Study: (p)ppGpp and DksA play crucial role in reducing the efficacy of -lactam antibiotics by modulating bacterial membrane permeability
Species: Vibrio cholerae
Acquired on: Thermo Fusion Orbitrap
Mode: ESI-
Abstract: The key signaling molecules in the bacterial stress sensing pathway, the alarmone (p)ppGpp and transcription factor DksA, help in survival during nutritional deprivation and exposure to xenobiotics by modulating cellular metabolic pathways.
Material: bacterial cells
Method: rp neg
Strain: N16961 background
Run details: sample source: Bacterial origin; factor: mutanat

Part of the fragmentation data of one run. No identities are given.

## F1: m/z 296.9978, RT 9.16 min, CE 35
<pre>
{68.9953, 9}
{92.9277, 16}
{112.9850, 7}
{118.9921, 6}
{130.9917, 6}
{162.9984, 7}
{168.9892, 4}
{180.9886, 7}
{183.0119, 100}
{184.0200, 17}
{237.0909, 4}
{296.9962, 4}
</pre>

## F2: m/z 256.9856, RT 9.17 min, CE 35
<pre>
{61.9879, 27}
{80.9252, 26}
{92.9952, 100}
{94.9867, 28}
{118.0193, 27}
{221.8418, 27}
</pre>

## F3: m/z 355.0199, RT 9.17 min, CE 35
<pre>
{61.9880, 24}
{78.8702, 14}
{92.9952, 14}
{150.9467, 23}
{154.9920, 40}
{188.9821, 15}
{190.9921, 54}
{204.9892, 72}
{210.9988, 89}
{216.9888, 18}
{218.9824, 16}
{220.9840, 17}
{226.9941, 18}
{228.9893, 30}
{231.0050, 100}
{246.9991, 17}
{251.0107, 35}
{266.9862, 33}
{270.9812, 56}
{271.0175, 15}
{274.9937, 18}
{294.9809, 15}
</pre>

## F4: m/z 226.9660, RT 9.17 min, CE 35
<pre>
{86.9934, 14}
{92.9955, 47}
{102.9885, 31}
{128.0578, 6}
{130.8417, 7}
{130.9833, 100}
{142.9922, 41}
{158.9780, 37}
{162.9985, 25}
{182.9290, 6}
{201.0220, 6}
{205.1294, 8}
</pre>

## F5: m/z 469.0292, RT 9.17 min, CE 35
<pre>
{61.9881, 71}
{92.9956, 7}
{96.9597, 8}
{112.9852, 29}
{129.9754, 79}
{203.0628, 7}
{204.9886, 7}
{228.9891, 8}
{247.1779, 8}
{255.0055, 14}
{264.9891, 72}
{266.9860, 19}
{276.9901, 8}
{278.9861, 47}
{284.9955, 73}
{294.9814, 15}
{298.9924, 17}
{300.9915, 10}
{305.0018, 100}
{316.9827, 20}
{318.9995, 8}
{325.0078, 73}
{344.9774, 23}
{345.0148, 33}
{348.9929, 8}
{364.9840, 13}
{365.0214, 8}
{384.9893, 9}
</pre>

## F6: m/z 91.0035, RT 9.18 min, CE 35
<pre>
{50.8787, 86}
{58.3685, 88}
{82.3713, 100}
</pre>

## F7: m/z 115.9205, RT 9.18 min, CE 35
<pre>
{97.9451, 11}
{99.9254, 100}
{113.8439, 12}
{115.9204, 64}
</pre>

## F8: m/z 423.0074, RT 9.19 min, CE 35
<pre>
{61.9882, 14}
{92.9952, 4}
{228.9893, 10}
{242.9854, 6}
{248.9952, 9}
{278.9860, 100}
{292.9832, 5}
{294.9806, 5}
{298.9922, 86}
{318.9981, 34}
{339.0042, 9}
{342.9822, 6}
</pre>

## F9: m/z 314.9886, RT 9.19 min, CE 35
<pre>
{68.9955, 100}
{112.9853, 84}
</pre>

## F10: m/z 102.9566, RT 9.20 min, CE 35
<pre>
{50.6494, 78}
{51.0576, 100}
{89.8185, 83}
{92.6867, 79}
</pre>

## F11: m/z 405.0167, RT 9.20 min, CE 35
<pre>
{61.9879, 27}
{92.9955, 11}
{150.0626, 6}
{154.9919, 10}
{192.9884, 8}
{204.9891, 15}
{218.2100, 8}
{218.9889, 9}
{231.0035, 8}
{240.9892, 100}
{254.9860, 66}
{260.9954, 90}
{270.9806, 9}
{281.0021, 89}
{284.9779, 7}
{285.8393, 9}
{289.8785, 7}
{298.9755, 9}
{301.0081, 19}
{304.9843, 9}
{309.7848, 7}
{318.9818, 16}
{320.9766, 14}
{374.6841, 9}
{391.3144, 7}
</pre>

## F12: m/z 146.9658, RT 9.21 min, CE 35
<pre>
{61.9881, 100}
</pre>
